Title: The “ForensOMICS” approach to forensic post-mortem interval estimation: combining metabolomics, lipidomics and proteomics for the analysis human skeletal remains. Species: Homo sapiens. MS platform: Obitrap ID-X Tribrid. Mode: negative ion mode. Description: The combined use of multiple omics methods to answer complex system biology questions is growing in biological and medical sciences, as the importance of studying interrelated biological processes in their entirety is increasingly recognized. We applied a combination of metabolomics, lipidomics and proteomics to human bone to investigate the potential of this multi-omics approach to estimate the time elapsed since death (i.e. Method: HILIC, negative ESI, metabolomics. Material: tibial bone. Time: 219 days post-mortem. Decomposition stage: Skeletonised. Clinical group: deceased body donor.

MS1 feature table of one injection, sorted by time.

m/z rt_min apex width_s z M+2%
587.429 4.05 5.3e4 7 1 -
890.593 4.05 4.0e4 9 - -
669.504 4.06 1.1e5 6 1 -
836.511 4.06 9.7e4 8 - -
679.453 4.06 7.1e4 6 - -
656.439 4.06 6.7e4 5 - -
794.521 4.06 6.4e4 6 - -
456.346 4.06 6.2e4 6 1 -
713.570 4.06 6.2e4 5 - -
831.550 4.06 5.1e4 7 - -
717.468 4.06 5.1e4 7 1 -
1001.629 4.06 4.3e4 6 1 -
495.301 4.06 3.4e4 5 - -
1087.621 4.07 1.2e5 8 1 -
437.340 4.07 1.1e5 5 1 -
1097.649 4.07 1.0e5 5 1 -
971.701 4.07 9.4e4 8 1 -
859.499 4.07 6.1e4 4 - -
810.532 4.07 5.1e4 5 1 -
1090.622 4.07 4.3e4 5 - -
508.472 4.07 3.5e4 7 - -
729.060 4.07 3.2e4 7 - -
599.409 4.08 1.5e5 7 1 10
1115.925 4.08 1.5e5 6 1 36
823.449 4.08 1.2e5 6 1 16
757.445 4.08 1.2e5 8 1 103
1063.884 4.08 1.2e5 8 - -
889.590 4.08 8.9e4 6 - -
1075.664 4.08 7.5e4 18 - -
789.502 4.08 6.9e4 8 1 -
637.478 4.08 4.8e4 8 - -
661.549 4.08 2.8e4 5 - -
769.557 4.09 4.5e4 6 - -
823.518 4.09 3.9e4 7 - -
624.421 4.10 2.7e4 7 - -
438.401 4.12 7.3e4 10 - -
644.454 4.12 3.8e4 8 - -
510.370 4.13 8.2e4 8 - -
674.501 4.13 4.3e4 7 - -
785.460 4.13 3.4e4 6 - -
772.483 4.13 3.2e4 11 - -
703.533 4.14 1.1e5 9 1 -
793.566 4.14 1.1e5 6 1 -
1087.893 4.14 9.1e4 9 1 26
861.521 4.14 4.7e4 9 1 -
457.286 4.14 4.6e4 4 - -
545.503 4.14 3.8e4 6 - -
1093.656 4.14 3.6e4 6 - -
521.455 4.14 2.7e4 9 - -
843.548 4.15 4.3e4 10 1 -
462.369 4.15 3.3e4 6 - -
516.836 4.15 2.7e4 13 - -
1141.940 4.16 9.1e4 5 1 37
1014.661 4.16 6.5e4 7 1 -
867.524 4.16 3.7e4 9 - -
511.373 4.16 3.3e4 6 - -
497.340 4.16 3.2e4 5 - -
531.370 4.16 2.9e4 9 - -
975.680 4.16 4.8e4 4 1 -
495.440 4.16 4.6e4 8 1 -
1089.676 4.16 3.4e4 10 - -
396.846 4.16 2.7e4 11 - -
505.330 4.17 6.9e4 15 - -
1167.956 4.17 4.8e4 5 1 -
549.487 4.17 4.3e4 14 - -
1039.680 4.17 3.5e4 8 1 -
1003.623 4.17 3.1e4 6 - -
612.428 4.18 1.0e5 6 1 -
1063.663 4.18 8.5e4 5 1 -
995.672 4.18 4.1e4 7 1 -
1177.641 4.18 3.8e4 5 1 -
1092.656 4.18 3.4e4 17 - -
1053.635 4.19 1.4e5 6 1 48
1025.585 4.19 1.1e5 6 - -
1169.685 4.19 5.5e4 8 1 39
557.342 4.19 3.3e4 6 - -
1039.612 4.20 8.4e4 6 1 56
1038.678 4.20 7.0e4 7 - -
1052.605 4.20 6.7e4 6 - -
1080.654 4.20 5.2e4 6 1 42
989.607 4.20 4.4e4 7 1 -
1103.600 4.20 4.0e4 5 1 -
650.460 4.20 3.0e4 6 - -
494.347 4.21 1.4e5 5 1 -
561.417 4.21 1.4e5 6 1 -
387.095 4.21 4.1e4 5 - -
985.644 4.21 3.5e4 6 - -
465.421 4.21 3.0e4 7 - -
575.433 4.22 1.4e5 5 1 -
1026.588 4.22 7.8e4 6 1 36
775.557 4.23 7.8e4 12 - -
1113.637 4.23 6.8e4 7 1 59
537.487 4.24 1.3e5 5 1 -
1003.837 4.24 8.4e4 5 1 -
1155.957 4.24 8.0e4 6 1 39
1123.664 4.24 4.8e4 11 1 -
871.181 4.24 4.1e4 7 1 -
867.603 4.24 3.8e4 9 1 -
1075.894 4.25 1.1e5 8 - -
903.607 4.25 5.5e4 5 - -
986.720 4.25 4.1e4 8 - -
1114.735 4.25 3.8e4 7 - -
583.365 4.26 1.4e5 6 1 -
1029.852 4.26 3.4e4 6 1 -
845.564 4.26 3.2e4 8 - -
782.569 4.27 1.2e5 4 1 -
750.517 4.27 7.8e4 5 1 -
600.464 4.27 7.7e4 6 1 -
1104.705 4.27 7.3e4 13 1 50
803.518 4.27 5.5e4 7 1 -
873.515 4.27 3.1e4 6 - -
849.523 4.28 1.2e5 7 1 -
1068.728 4.28 3.7e4 11 - -
773.460 4.29 8.3e4 6 1 -
1076.897 4.29 8.1e4 6 1 -
837.464 4.29 7.1e4 7 1 -
985.717 4.29 6.2e4 9 - -
771.461 4.29 6.0e4 8 - -
743.237 4.29 3.4e4 6 - -
531.437 4.30 7.8e4 7 1 -
633.494 4.32 5.9e4 6 - -
863.480 4.32 4.5e4 6 - -
781.484 4.32 3.5e4 9 - -
642.475 4.32 3.4e4 3 - -
401.923 4.32 3.2e4 12 - -
474.321 4.32 3.1e4 4 - -
541.481 4.33 6.7e4 6 1 -
807.582 4.35 1.4e5 8 1 17
1181.972 4.35 8.9e4 6 1 41
1101.909 4.35 5.7e4 6 1 -
561.486 4.35 5.7e4 55 1 -
721.512 4.35 3.6e4 7 1 -
1011.731 4.35 3.6e4 8 1 -
929.622 4.35 3.1e4 10 - -
821.703 4.35 3.0e4 7 - -
618.475 4.36 1.1e5 7 1 -
875.538 4.36 6.7e4 6 1 -
857.564 4.36 5.5e4 13 1 -
829.531 4.36 4.5e4 4 - -
629.462 4.36 2.9e4 8 - -
799.475 4.37 4.9e4 6 1 -
797.477 4.37 3.4e4 10 - -
804.573 4.37 5.5e4 9 - -
559.519 4.37 2.7e4 4 - -
628.459 4.38 6.6e4 7 - -
535.471 4.39 5.1e4 13 - -
1035.631 4.39 4.9e4 6 1 -
557.417 4.39 4.1e4 7 - -
1047.702 4.39 2.8e4 6 - -
1025.605 4.40 7.3e4 8 1 52
1052.626 4.40 4.5e4 9 - -
1053.632 4.41 8.3e4 9 - -
451.414 4.41 6.0e4 6 1 -
645.459 4.41 5.5e4 6 1 -
1055.636 4.41 3.4e4 7 1 -
719.481 4.41 3.4e4 8 - -
1082.654 4.41 2.8e4 8 - -
756.561 4.42 1.0e5 7 1 -
1075.655 4.42 4.7e4 22 1 -
662.839 4.42 4.4e4 103 - -
507.367 4.42 3.8e4 6 1 -
1063.658 4.42 3.4e4 8 - -
459.325 4.43 1.4e5 6 1 -
639.493 4.43 5.9e4 5 - -
1089.680 4.43 3.4e4 12 1 -
789.538 4.43 3.3e4 6 - -
361.124 4.44 5.5e4 48 - -
903.549 4.44 4.5e4 7 1 -
1054.637 4.45 4.7e4 9 - -
779.497 4.46 3.2e4 7 - -
779.544 4.47 7.7e4 10 - -
605.403 4.47 4.8e4 5 1 -
1111.644 4.47 4.0e4 7 1 -
665.485 4.47 3.7e4 6 - -
806.562 4.47 3.3e4 9 - -
1049.629 4.48 1.2e5 8 1 39
452.860 4.48 3.3e4 29 - -
789.571 4.49 1.4e5 12 1 15
632.490 4.49 1.3e5 7 1 -
705.469 4.49 7.7e4 7 - -
761.455 4.49 3.7e4 3 1 -
731.329 4.49 2.7e4 41 - -
606.322 4.51 4.1e4 12 - -
706.472 4.52 3.5e4 7 - -
539.466 4.53 8.4e4 8 - -
819.548 4.53 6.3e4 6 1 -
380.861 4.53 3.1e4 14 - -
536.503 4.54 1.2e5 7 1 -
752.559 4.54 3.9e4 6 - -
1029.206 4.54 3.3e4 7 1 79
540.469 4.55 3.5e4 10 - -
625.430 4.56 1.0e5 53 - -
751.556 4.56 9.6e4 7 - -
741.527 4.56 5.0e4 7 - -
657.402 4.56 4.9e4 59 - -
688.390 4.56 4.5e4 14 1 -
369.084 4.56 4.1e4 12 - -
643.420 4.56 3.9e4 7 - -
1114.733 4.56 3.6e4 7 1 -
370.159 4.56 3.2e4 10 - -
367.085 4.56 2.7e4 10 - -
1104.704 4.57 1.2e5 7 1 53
1068.728 4.57 6.2e4 7 1 -
1131.723 4.57 4.5e4 9 1 47
1130.720 4.57 3.6e4 10 - -
986.615 4.57 3.0e4 7 - -
612.464 4.57 2.8e4 3 - -
776.553 4.57 2.7e4 7 - -
593.404 4.58 5.1e4 8 - -
631.387 4.58 3.2e4 28 - -
565.464 4.58 3.2e4 6 - -
639.493 4.59 5.7e4 7 1 -
564.461 4.61 6.4e4 6 - -
656.822 4.61 3.9e4 48 - -
581.512 4.62 1.2e5 6 1 -
647.474 4.62 4.3e4 10 1 -
446.261 4.62 3.3e4 43 - -
646.506 4.62 3.3e4 7 1 -
619.307 4.63 1.2e5 6 1 -
469.378 4.63 8.4e4 7 1 -
495.301 4.63 3.6e4 7 - -
580.528 4.63 2.8e4 5 - -
1039.621 4.64 9.5e4 8 1 -
559.518 4.65 1.1e5 7 1 -
522.320 4.65 1.0e5 5 1 -
573.317 4.65 3.9e4 5 - -
720.488 4.65 3.1e4 9 - -
1027.674 4.66 3.0e4 12 - -
562.518 4.67 6.9e4 16 - -
1025.674 4.67 6.1e4 8 - -
1035.703 4.68 9.2e4 8 1 27
587.432 4.68 6.1e4 5 1 -
1026.677 4.70 4.3e4 7 - -
477.429 4.70 3.0e4 7 - -
1089.681 4.71 1.5e5 8 - -
382.310 4.71 1.4e5 6 1 -
1106.671 4.71 7.1e4 7 1 29
705.516 4.71 5.8e4 6 1 -
392.279 4.71 3.0e4 5 - -
642.475 4.72 8.7e4 6 1 -
1179.647 4.72 3.7e4 8 - -
665.508 4.72 3.4e4 6 - -
807.501 4.72 3.2e4 8 1 -
1017.659 4.74 3.4e4 6 1 -
1177.643 4.75 1.1e5 7 1 -
1090.684 4.75 9.9e4 7 - -
644.490 4.75 6.0e4 7 1 -
461.304 4.75 4.0e4 6 - -
1157.670 4.77 2.8e4 6 - -
819.543 4.78 4.1e4 7 - -
751.556 4.79 1.5e5 7 1 14
1120.720 4.79 1.3e5 7 1 -
865.532 4.79 6.0e4 7 - -
606.414 4.79 2.8e4 9 1 -
656.883 4.80 4.8e4 32 - -
743.526 4.80 4.5e4 7 1 -
730.825 4.80 3.0e4 37 - -
795.500 4.80 3.0e4 8 1 -
741.527 4.81 8.1e4 7 - -
803.554 4.82 1.2e5 7 1 -
730.510 4.82 5.6e4 10 - -
1128.749 4.83 1.0e5 7 1 24
1145.739 4.83 1.0e5 7 1 33
552.461 4.83 6.2e4 7 1 -
1196.736 4.83 5.9e4 7 1 -
625.513 4.83 5.6e4 6 1 -
866.535 4.83 3.4e4 6 - -
1082.743 4.84 1.5e5 7 1 30
891.549 4.84 7.7e4 6 - -
844.667 4.84 6.1e4 7 - -
845.559 4.84 5.9e4 8 1 -
794.562 4.84 5.5e4 7 1 -
742.530 4.84 4.3e4 7 - -
1108.758 4.84 3.4e4 9 1 -
767.543 4.85 1.4e5 7 1 50
658.506 4.86 1.1e5 7 1 -
1144.736 4.86 4.8e4 8 - -
497.338 4.87 9.9e4 7 1 36
646.506 4.87 5.2e4 7 1 -
845.670 4.87 3.3e4 8 - -
524.357 4.88 1.1e5 7 1 -
735.527 4.88 9.0e4 7 - -
412.121 4.88 8.6e4 131 - -
621.344 4.88 7.1e4 5 1 -
575.354 4.88 4.3e4 5 1 -
476.385 4.88 3.4e4 5 1 -
776.551 4.88 2.7e4 7 - -
1137.681 4.89 8.3e4 8 1 32
805.526 4.89 5.9e4 7 1 -
727.512 4.90 1.6e5 7 1 41
781.549 4.90 7.4e4 8 1 -
1111.665 4.91 1.3e5 6 1 31
851.518 4.91 9.3e4 6 1 28
505.331 4.91 6.3e4 6 1 -
736.530 4.91 3.0e4 7 - -
1127.652 4.92 1.2e5 8 1 90
654.420 4.92 4.2e4 6 1 -
1154.671 4.92 2.9e4 7 1 -
780.546 4.93 1.6e5 9 - -
831.544 4.93 1.4e5 8 1 -
663.566 4.93 5.6e4 7 1 -
627.401 4.93 5.4e4 6 1 44
474.339 4.93 3.4e4 5 - -
453.429 4.93 3.3e4 7 - -
396.289 4.94 8.2e4 5 1 -
525.450 4.94 8.2e4 7 1 -
802.567 4.94 6.0e4 7 - -
767.505 4.94 2.7e4 8 1 -
595.419 4.95 9.7e4 7 1 -
1097.673 4.95 4.4e4 9 - -
1171.684 4.95 2.9e4 13 - -
1120.688 4.97 7.2e4 8 1 29
656.490 4.97 3.7e4 8 1 -
607.419 4.97 3.0e4 8 - -
1063.645 4.98 1.5e5 6 1 33
626.434 4.98 5.0e4 37 - -
721.494 4.99 8.4e4 6 1 -
1193.662 4.99 5.0e4 9 - -
789.480 4.99 3.5e4 9 - -
1032.678 4.99 3.4e4 8 - -
411.382 5.00 1.0e5 28 1 -
833.514 5.00 3.1e4 19 - -
649.490 5.01 4.8e4 7 - -
535.384 5.01 4.1e4 32 - -
383.144 5.01 2.9e4 39 - -
1191.657 5.03 1.3e5 9 1 -
619.419 5.03 3.3e4 6 - -
1051.716 5.04 5.2e4 6 1 -
1079.687 5.04 4.9e4 13 - -
1031.674 5.04 4.5e4 11 - -
1145.668 5.04 3.1e4 13 - -
803.585 5.04 3.0e4 9 - -
810.547 5.04 2.8e4 5 - -
682.535 5.05 7.2e4 6 1 -
761.543 5.05 2.7e4 6 - -
602.480 5.06 7.8e4 6 - -
779.542 5.06 4.2e4 7 - -
1009.687 5.06 3.3e4 5 - -
745.499 5.08 9.8e4 6 1 -
789.572 5.08 8.0e4 7 - -
1024.698 5.08 5.0e4 6 1 -
806.557 5.08 4.4e4 6 - -
575.466 5.08 4.0e4 3 - -
878.574 5.08 3.0e4 12 - -
603.483 5.08 3.0e4 6 - -
857.559 5.08 2.9e4 6 - -
821.515 5.09 6.3e4 7 1 -
547.438 5.09 5.2e4 6 1 -
679.524 5.09 3.0e4 5 - -
395.387 5.09 2.8e4 6 - -
614.480 5.10 1.5e5 6 1 -
644.491 5.10 4.8e4 9 1 -
474.357 5.10 3.9e4 6 - -
590.452 5.10 3.0e4 7 - -
880.587 5.11 5.5e4 5 - -
1134.736 5.11 3.1e4 5 - -
629.499 5.12 5.6e4 7 1 -
655.423 5.12 2.7e4 6 - -
589.448 5.13 9.3e4 6 - -
894.555 5.13 5.0e4 6 - -
943.572 5.13 3.7e4 10 1 -
790.568 5.14 1.1e5 8 1 -
732.568 5.14 6.4e4 6 - -
889.554 5.14 5.3e4 6 1 -
1141.668 5.15 1.4e5 6 1 77
628.495 5.15 1.3e5 7 - -
1151.696 5.15 9.3e4 6 1 31
625.514 5.15 7.4e4 5 1 -
705.550 5.15 4.6e4 8 1 -
563.502 5.15 3.7e4 35 - -
813.490 5.15 3.2e4 7 - -
821.597 5.16 7.6e4 8 1 -
573.453 5.16 4.7e4 5 1 -
734.495 5.16 3.2e4 6 1 -
797.702 5.16 3.2e4 7 - -
1125.681 5.18 1.6e5 10 1 -
731.565 5.18 1.3e5 9 - -
796.567 5.18 8.0e4 11 1 -
946.199 5.18 4.6e4 6 1 47
1198.003 5.18 3.5e4 4 1 -
811.493 5.18 3.0e4 15 - -
991.188 5.19 6.4e4 5 - -
992.189 5.20 6.9e4 5 1 36
945.198 5.21 6.5e4 6 - -
895.557 5.22 5.0e4 12 - -
1066.709 5.22 7.3e4 7 1 -
634.464 5.22 3.3e4 8 - -
1003.713 5.22 2.8e4 8 1 -
639.529 5.24 1.2e5 7 1 -
506.334 5.25 3.6e4 6 - -
672.522 5.26 6.8e4 6 - -
712.546 5.26 3.2e4 6 - -
1014.678 5.27 1.3e5 6 - -
823.719 5.27 5.1e4 6 - -
495.301 5.28 5.3e4 6 1 -
679.489 5.28 4.2e4 6 1 -
559.432 5.29 4.3e4 8 - -
1015.675 5.29 1.1e5 7 1 -
1067.641 5.29 7.2e4 6 1 60
468.963 5.29 6.4e4 5 1 60
